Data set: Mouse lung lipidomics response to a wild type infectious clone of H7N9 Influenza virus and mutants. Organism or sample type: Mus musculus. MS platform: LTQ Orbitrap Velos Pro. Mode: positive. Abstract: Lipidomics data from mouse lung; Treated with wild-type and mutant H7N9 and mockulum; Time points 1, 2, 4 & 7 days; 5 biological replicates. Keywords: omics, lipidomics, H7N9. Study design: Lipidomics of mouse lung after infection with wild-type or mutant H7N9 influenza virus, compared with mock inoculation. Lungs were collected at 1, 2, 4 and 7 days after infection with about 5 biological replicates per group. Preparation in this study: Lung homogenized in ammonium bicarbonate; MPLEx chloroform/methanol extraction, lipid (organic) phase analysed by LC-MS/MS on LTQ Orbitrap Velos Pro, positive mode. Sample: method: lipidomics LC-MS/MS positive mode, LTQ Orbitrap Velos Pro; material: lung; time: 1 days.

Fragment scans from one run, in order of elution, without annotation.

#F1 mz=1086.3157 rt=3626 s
281.049 22
341.045 23
355.088 54
356.131 37
429.154 30
430.099 22
503.164 30
1037.327 32
1038.308 100
1052.201 40

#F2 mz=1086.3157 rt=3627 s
281.019 17
341.008 14
355.112 81
371.198 11
429.051 48
445.131 13
503.101 37
1036.540 47
1037.305 100
1051.304 49

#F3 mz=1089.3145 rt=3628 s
281.999 9
355.229 12
356.052 9
357.059 8
358.179 10
430.134 12
503.148 10
1039.355 12
1040.333 100
1054.302 26

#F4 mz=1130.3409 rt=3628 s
252.924 61
648.924 46
807.967 48
812.905 49
821.002 51
954.108 70
1025.282 56
1070.132 87
1071.171 67
1100.578 100

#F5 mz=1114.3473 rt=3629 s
281.084 36
355.071 100
356.154 74
429.150 54
430.137 60
445.237 29
503.124 62
504.139 47
1038.356 31
1052.378 49

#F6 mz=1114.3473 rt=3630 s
281.067 45
341.074 30
355.065 100
429.177 82
445.196 19
503.203 57
577.194 17
1037.378 38
1051.433 35
1068.733 70

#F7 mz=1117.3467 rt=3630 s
281.124 38
355.151 100
356.165 64
357.144 60
358.205 39
429.195 38
430.178 36
1039.789 47
1040.436 47
1054.258 51

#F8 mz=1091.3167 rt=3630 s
138.853 55
183.955 62
211.986 57
264.268 100
331.284 58
382.446 60
431.974 64
472.109 54
804.341 59
1076.211 70

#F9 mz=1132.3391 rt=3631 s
730.022 44
821.777 78
836.716 49
971.073 74
1009.999 47
1038.083 61
1057.994 57
1071.732 67
1113.797 100
1115.091 91

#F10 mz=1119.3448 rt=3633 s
264.265 33
356.203 56
357.139 40
358.102 46
429.244 28
431.220 56
432.172 31
614.788 31
632.781 37
1042.228 100

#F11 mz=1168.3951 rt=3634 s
1012.712 4
1013.722 6
1067.596 4
1068.969 20
1069.797 100
1070.812 29
1151.130 7
1152.188 5

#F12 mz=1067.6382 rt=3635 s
99.939 6
787.326 19
843.389 87
899.452 100
955.514 94
1011.575 17

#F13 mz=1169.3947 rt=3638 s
835.734 17
1068.665 15
1071.074 65
1071.883 100
1072.891 50
1089.789 92
1110.544 26
1114.957 35
1153.240 20
1154.174 30

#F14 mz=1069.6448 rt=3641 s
788.330 11
789.332 13
843.390 6
844.393 42
845.396 72
900.454 39
901.458 93
956.517 27
957.520 100
1013.581 20

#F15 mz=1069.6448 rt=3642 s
956.674 6
957.616 17
1012.937 32
1013.659 100
1014.532 6

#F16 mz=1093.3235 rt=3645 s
151.979 81
187.140 94
242.878 81
247.827 78
300.787 79
485.048 100
695.017 96
804.691 78
895.882 91
940.308 81

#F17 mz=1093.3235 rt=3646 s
1074.996 100

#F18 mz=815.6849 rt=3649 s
184.009 100
184.989 19
185.988 3
796.730 13
797.763 17

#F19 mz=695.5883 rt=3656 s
311.329 33
552.582 20
571.590 81
597.571 67
632.640 33
635.584 17
637.747 19
650.555 62
677.649 100
678.828 36

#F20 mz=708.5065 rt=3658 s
184.072 18
185.076 4
439.203 4
495.263 62
551.326 100
607.388 69
663.450 16

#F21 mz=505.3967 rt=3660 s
283.137 10
405.670 8
417.283 8
445.509 10
447.450 21
459.384 10
460.409 32
487.426 100
488.477 11
496.735 15

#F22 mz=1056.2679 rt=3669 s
266.952 35
280.980 34
324.973 25
340.977 47
355.041 100
371.048 100
429.095 66
445.101 69
503.157 20
519.204 29

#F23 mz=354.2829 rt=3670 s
103.102 100
175.091 76
266.968 7
336.366 8
337.254 32

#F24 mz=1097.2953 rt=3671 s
800.387 18
810.816 23
835.740 36
876.561 15
953.889 16
1022.862 17
1037.143 36
1038.172 15
1078.990 100
1080.118 78

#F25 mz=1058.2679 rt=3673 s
266.972 40
340.973 40
355.050 93
356.150 45
357.056 39
371.160 100
429.117 37
430.057 42
445.049 81
447.173 37

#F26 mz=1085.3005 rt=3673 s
355.094 51
356.092 68
429.218 57
430.201 50
445.246 70
446.124 43
978.846 32
1029.834 33
1067.001 100
1068.088 59

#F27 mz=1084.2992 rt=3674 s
281.055 36
341.008 55
355.091 75
371.039 100
429.137 79
445.145 90
1023.997 48
1027.667 37
1065.958 84
1066.867 49

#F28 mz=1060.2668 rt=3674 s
267.042 59
355.118 64
356.148 59
357.176 78
371.104 57
373.175 100
431.160 59
447.130 89
448.299 55
1042.234 55

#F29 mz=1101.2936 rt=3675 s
774.786 17
863.840 14
870.666 18
910.630 19
929.884 18
1041.970 31
1079.066 100
1083.158 61
1084.252 16
1101.293 42

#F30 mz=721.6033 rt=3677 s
124.999 2
184.072 100
185.076 14

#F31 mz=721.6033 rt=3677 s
183.983 100
185.009 17
578.627 4
579.702 2
580.602 8
597.594 4
623.637 3
661.496 6
676.731 7
703.520 12

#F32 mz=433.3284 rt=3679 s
85.072 36
127.034 56
141.045 69
275.046 100
289.054 96
293.084 25
307.103 22
320.862 55
322.890 43
415.322 21

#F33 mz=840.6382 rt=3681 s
184.070 36
654.833 3
655.678 100
656.706 2
779.754 5
780.758 17
781.711 5
793.661 3
821.861 2
822.784 2

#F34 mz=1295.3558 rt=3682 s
280.942 44
343.102 25
355.266 20
369.303 24
429.270 68
430.137 17
969.659 16
1098.997 23
1243.996 25
1261.032 100

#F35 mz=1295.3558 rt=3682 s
355.118 18
356.827 7
370.241 7
401.788 7
429.190 31
503.322 9
651.349 15
1218.448 9
1235.309 26
1260.323 100

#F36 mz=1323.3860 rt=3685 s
282.026 39
341.136 47
342.034 22
355.126 55
356.090 38
372.090 28
503.166 59
784.712 22
1245.103 34
1261.226 100

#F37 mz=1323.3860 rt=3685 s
325.066 53
341.020 33
355.061 61
356.113 34
371.112 30
429.157 100
430.189 38
503.186 38
1243.234 16
1260.358 60

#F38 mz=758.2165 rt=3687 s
149.044 69
184.072 29
221.083 42
225.041 32
281.050 77
299.060 100
341.016 48
355.068 42
359.026 76
415.034 54

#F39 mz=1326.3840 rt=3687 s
355.144 100
356.039 42
357.186 48
373.127 19
429.066 54
430.324 18
431.170 91
503.257 24
1262.407 23
1263.179 92

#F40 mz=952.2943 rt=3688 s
237.062 16
311.141 3
371.200 2
607.197 3
681.238 6
902.680 11
903.299 100

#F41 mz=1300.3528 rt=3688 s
1265.070 100

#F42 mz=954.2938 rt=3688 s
106.126 4
163.061 5
223.063 7
237.077 100
238.078 22
239.075 16
342.717 4
412.264 4
466.794 4
642.973 4

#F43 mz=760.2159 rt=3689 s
149.044 79
184.072 100
221.083 42
225.042 32
281.049 65
299.060 79
301.057 39
359.026 48
361.023 42
417.032 38

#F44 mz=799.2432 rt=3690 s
184.080 100
185.205 4
615.674 3
657.684 20
658.752 10
739.608 32
740.651 18
755.578 16
756.688 8
781.803 22

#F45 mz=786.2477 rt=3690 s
184.002 100
503.129 6
602.606 6
644.679 19
645.693 6
725.687 6
726.582 66
727.566 18
767.825 11
768.919 8

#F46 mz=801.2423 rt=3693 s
183.984 100
185.098 8
638.796 7
659.687 59
660.650 64
740.776 7
741.613 12
757.609 12
782.807 25
783.880 11

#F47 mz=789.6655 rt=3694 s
184.038 100
185.015 22
186.024 6
770.786 3
771.769 15

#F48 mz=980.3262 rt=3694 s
281.090 32
385.122 20
599.599 46
600.635 97
742.409 21
903.330 100
920.651 18
921.589 19
962.067 64
962.907 27

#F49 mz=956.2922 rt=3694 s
93.861 8
237.078 75
238.078 30
239.074 21
465.365 11
813.921 8
842.688 9
844.385 12
899.454 59
900.454 100

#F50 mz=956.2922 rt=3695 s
236.991 6
237.985 6
239.062 5
684.327 2
685.308 3
899.545 22
900.557 18
906.554 15
907.335 100

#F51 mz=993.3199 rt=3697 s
389.433 53
493.701 29
810.800 49
829.887 23
847.848 24
863.609 43
869.678 35
950.058 24
974.979 43
975.900 100

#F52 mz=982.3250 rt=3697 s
503.270 18
504.422 30
661.678 18
835.813 89
836.812 100
865.656 17
904.444 15
905.512 29
925.097 17
965.022 32

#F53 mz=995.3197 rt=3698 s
498.179 36
631.709 46
785.870 35
809.830 86
812.810 29
905.963 30
907.096 38
911.043 45
977.197 89
977.973 100

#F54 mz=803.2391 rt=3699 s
184.025 100
185.088 8
661.762 21
678.774 6
679.736 10
744.685 6
759.641 73
760.690 31
784.821 19
785.862 8

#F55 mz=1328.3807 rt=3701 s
270.007 24
357.079 27
433.113 24
506.197 41
508.271 25
890.822 31
1164.102 23
1265.550 100
1268.915 24
1311.820 45

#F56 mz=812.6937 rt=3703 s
184.037 35
627.542 81
629.737 4
632.734 15
671.700 5
725.574 4
752.641 7
753.646 18
794.764 100
795.804 7

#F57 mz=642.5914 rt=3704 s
340.244 27
341.311 41
342.273 40
343.265 28
369.282 35
397.314 19
523.500 34
607.587 100
624.618 19
625.603 97

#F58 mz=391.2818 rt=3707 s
113.095 33
148.989 95
166.991 21
261.044 22
279.168 100
294.334 3
373.398 8

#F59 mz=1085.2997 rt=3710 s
341.035 19
355.042 21
371.201 24
372.077 23
445.183 32
446.145 22
836.896 20
1057.462 17
1068.927 100
1069.987 38

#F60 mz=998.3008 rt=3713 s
355.122 8
371.148 7
389.304 11
809.928 7
814.888 6
835.753 55
836.788 100
938.035 9
979.999 22
981.014 19

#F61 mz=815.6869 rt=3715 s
183.996 100
185.021 15
186.009 4
796.717 7
797.805 16

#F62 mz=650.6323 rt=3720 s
587.715 5
590.500 3
594.468 10
605.592 12
614.861 3
630.776 3
632.700 100
633.709 8

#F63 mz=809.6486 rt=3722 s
184.016 3
626.690 3
627.623 6
669.688 16
750.702 100
751.564 91
752.377 4

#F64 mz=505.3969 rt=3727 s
253.235 7
281.034 21
283.164 34
417.246 18
445.312 8
447.391 9
460.370 49
487.384 100
488.430 35
497.039 13

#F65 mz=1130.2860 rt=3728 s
281.108 33
341.002 41
355.060 68
356.117 44
371.108 100
372.179 49
429.190 65
430.150 35
445.115 58
446.176 54

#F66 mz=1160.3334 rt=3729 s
281.113 10
355.032 41
356.129 21
429.116 31
430.148 24
445.213 13
503.245 13
504.211 14
1112.155 100
1126.473 27

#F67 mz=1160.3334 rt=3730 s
281.026 22
341.082 20
355.007 67
429.069 74
445.102 11
503.093 28
577.138 10
1110.648 34
1111.385 100
1125.334 58

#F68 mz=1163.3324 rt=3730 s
355.142 22
356.143 21
357.109 16
429.148 28
430.095 30
431.087 23
505.221 15
1113.053 20
1114.288 100
1128.265 36

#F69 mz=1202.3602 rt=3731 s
563.318 43
676.960 58
892.774 45
896.626 57
967.271 67
1002.675 53
1096.961 55
1142.615 68
1145.160 47
1184.217 100

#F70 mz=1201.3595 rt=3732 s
590.270 31
836.963 32
894.972 31
922.903 29
993.888 32
1091.956 37
1142.997 27
1156.315 39
1170.362 35
1183.090 100

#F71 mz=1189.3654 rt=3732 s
355.155 75
356.183 45
429.157 100
430.122 53
431.222 38
503.235 25
504.283 21
505.295 21
1113.224 74
1127.459 23

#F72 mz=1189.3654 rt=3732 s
281.030 18
341.043 26
342.001 23
355.120 82
356.057 37
429.124 100
430.045 70
503.207 37
1112.336 50
1126.387 21

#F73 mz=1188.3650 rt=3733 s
266.953 7
281.031 28
341.031 36
355.034 100
371.067 10
429.105 84
445.191 14
503.182 31
1111.334 35
1125.369 29

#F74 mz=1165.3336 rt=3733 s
355.017 14
357.110 18
357.979 14
430.118 16
431.066 29
432.120 23
433.101 13
1115.559 19
1116.382 100
1130.404 47

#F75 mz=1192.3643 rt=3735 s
283.209 44
356.195 65
357.123 67
429.234 98
430.213 54
431.224 85
432.197 45
447.207 50
1115.347 100
1129.464 92

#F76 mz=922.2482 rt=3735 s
207.074 10
236.977 100
311.030 16
341.024 10
355.066 14
371.074 13
385.113 8
429.105 12
445.095 9
459.193 8

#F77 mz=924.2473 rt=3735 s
129.876 6
237.078 100
238.079 24
239.075 19
318.841 6
322.963 6
434.530 6
641.333 8
686.241 6
897.974 6

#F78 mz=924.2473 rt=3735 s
237.011 100
238.084 29
238.986 21
311.131 11
313.146 7
355.082 10
371.133 11
373.057 5
385.130 6
906.074 5

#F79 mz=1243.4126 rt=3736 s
453.390 65
528.484 65
650.485 68
781.095 72
1032.829 67
1129.156 70
1184.942 100
1187.908 72
1210.354 71
1226.079 97

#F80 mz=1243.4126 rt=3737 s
385.459 33
756.362 35
938.890 61
963.557 39
1070.065 32
1124.782 34
1183.329 35
1209.910 51
1225.181 100
1226.195 47

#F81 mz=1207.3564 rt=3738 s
350.165 28
467.373 45
617.535 49
769.183 47
1077.281 36
1110.245 100
1144.278 44
1145.391 27
1146.920 39
1148.388 84

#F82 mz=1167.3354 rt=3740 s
1166.476 98
1167.391 100

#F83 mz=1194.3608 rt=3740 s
355.178 49
357.026 93
357.951 92
429.089 79
429.992 69
431.023 66
432.200 60
505.115 55
1116.988 100
1131.456 69

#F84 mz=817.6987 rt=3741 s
184.031 100
185.007 25
186.047 10
757.694 4
758.727 4
773.802 2
798.793 9
799.800 13

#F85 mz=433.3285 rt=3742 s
127.081 59
141.041 65
275.112 100
289.091 100
293.167 29
307.181 28
320.928 40
322.931 35
345.035 26
415.380 20

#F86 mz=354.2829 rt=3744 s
103.051 100
175.053 72
266.971 18
336.418 7
337.222 32

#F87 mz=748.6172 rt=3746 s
184.005 100
184.976 3
364.212 22
385.249 10
605.529 2
607.598 14
624.693 4
703.564 5
705.533 2
730.633 7

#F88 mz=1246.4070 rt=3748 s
734.688 100
750.656 53
813.766 58
839.768 75
991.886 59
1155.146 64
1175.008 66
1188.259 71
1228.033 86
1228.984 57

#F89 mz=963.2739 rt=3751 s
602.552 37
844.770 21
847.572 15
852.857 16
879.755 16
899.895 19
902.680 30
904.789 27
944.926 51
945.851 100

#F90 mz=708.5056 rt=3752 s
184.072 12
185.076 3
383.139 3
439.200 21
495.263 100
551.325 43
607.386 7

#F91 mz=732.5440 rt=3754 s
184.006 100
364.290 50
369.369 16
392.350 12
393.406 6
409.388 6
420.327 22
591.634 28
714.701 19
715.667 16

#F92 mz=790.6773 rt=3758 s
184.001 100
185.000 17
185.984 5
605.623 12
649.633 9
747.620 7
771.740 4
772.736 9

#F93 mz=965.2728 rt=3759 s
602.694 29
603.589 56
604.510 38
605.701 15
782.432 12
871.772 13
905.865 21
906.825 13
946.945 100
947.842 84

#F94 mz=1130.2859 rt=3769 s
266.944 29
281.026 31
340.990 46
355.074 100
371.096 90
429.086 52
445.118 72
519.169 17
1028.679 35
1084.664 21

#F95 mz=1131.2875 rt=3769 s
355.111 96
356.012 82
357.040 77
371.106 81
373.221 84
429.114 69
430.071 61
445.256 80
446.160 100
447.207 76

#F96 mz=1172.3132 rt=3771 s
835.715 47
838.773 43
1034.160 41
1041.055 43
1116.209 51
1117.787 72
1127.918 57
1130.139 46
1154.710 66
1155.648 100

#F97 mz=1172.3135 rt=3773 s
469.263 21
833.936 21
887.512 20
1087.272 20
1112.326 26
1126.080 18
1126.788 100
1127.887 27
1154.252 39
1155.217 25

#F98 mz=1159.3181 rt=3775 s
341.076 65
355.093 48
371.123 100
429.155 33
430.227 36
445.169 72
446.169 40
997.010 44
1141.393 57
1142.222 40

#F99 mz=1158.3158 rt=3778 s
267.160 32
341.085 45
355.093 75
371.201 61
429.092 54
445.216 51
809.864 40
1098.070 47
1113.657 36
1140.052 100

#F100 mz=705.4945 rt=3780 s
184.072 4
327.077 25
453.217 66
579.357 100
705.497 78

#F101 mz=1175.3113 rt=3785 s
429.171 29
727.671 35
728.692 51
739.928 27
835.680 53
836.854 31
950.788 27
1001.631 30
1157.156 100
1158.097 38

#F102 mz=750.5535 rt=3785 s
146.981 4
184.072 33
185.076 7
186.076 3
327.077 7
453.217 27
579.357 68
626.581 20
705.497 100

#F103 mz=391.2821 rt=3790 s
113.084 36
148.987 97
166.991 22
260.990 19
278.047 2
279.149 100
279.768 6
373.343 10

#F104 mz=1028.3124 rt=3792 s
163.060 4
223.063 6
237.078 100
238.078 24
239.075 15
281.050 2
307.340 3
311.095 6
694.002 2

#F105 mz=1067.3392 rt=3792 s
757.705 40
758.702 20
759.577 21
785.783 19
786.636 23
835.856 19
1007.943 19
1011.619 100
1049.157 46
1050.050 42

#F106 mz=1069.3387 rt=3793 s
417.263 56
430.342 35
767.596 32
884.140 30
995.106 47
1006.579 28
1013.619 54
1050.984 100
1051.936 75
1052.836 42

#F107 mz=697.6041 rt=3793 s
109.099 7
120.965 10
146.981 36
311.293 97
312.296 100
551.495 14
574.880 7
577.514 9
590.950 8
688.011 7

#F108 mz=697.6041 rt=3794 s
311.218 64
312.265 68
551.638 18
573.546 99
577.623 9
599.677 100
637.611 10
639.614 12
679.688 38
680.655 13

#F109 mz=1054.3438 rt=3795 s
351.229 15
355.210 17
630.777 18
724.729 14
832.049 18
978.222 100
994.769 35
995.776 37
1037.296 27
1038.225 22

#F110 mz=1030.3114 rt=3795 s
163.061 5
223.065 5
237.077 100
238.078 39
239.074 43
240.074 5
543.721 4
603.054 4
785.547 4
894.517 4

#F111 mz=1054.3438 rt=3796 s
355.036 16
403.288 17
429.180 9
977.301 100
992.143 9
994.668 18
996.240 10
1009.851 12
1035.969 33
1036.883 12

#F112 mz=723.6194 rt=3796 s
599.576 82
625.591 40
660.722 12
665.644 14
678.058 15
678.840 12
691.668 17
705.602 46
706.523 34
723.625 100

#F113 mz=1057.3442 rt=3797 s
649.710 34
651.602 100
652.629 15
837.741 13
980.342 69
996.911 23
999.699 16
1012.048 17
1038.951 40
1039.809 34

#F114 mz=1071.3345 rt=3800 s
341.317 35
355.146 37
371.144 100
372.110 38
429.234 64
446.308 32
1008.465 41
1011.106 35
1011.931 33
1052.982 60

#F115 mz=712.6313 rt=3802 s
411.478 10
425.422 100
439.512 11
440.410 16
566.589 24
588.802 13
649.507 10
667.632 20
694.609 67
695.613 17

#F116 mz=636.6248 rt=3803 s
573.524 2
576.541 4
581.315 9
591.579 11
600.552 3
601.572 3
618.640 100
619.522 17
620.397 2
636.624 12

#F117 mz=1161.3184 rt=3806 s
281.255 47
355.128 77
430.203 66
836.887 43
902.507 37
1101.096 84
1112.282 36
1126.152 40
1143.083 86
1143.874 100

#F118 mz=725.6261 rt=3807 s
362.326 26
364.266 74
365.267 59
601.595 43
624.515 39
627.635 84
666.530 100
680.543 80
682.698 26
707.636 60
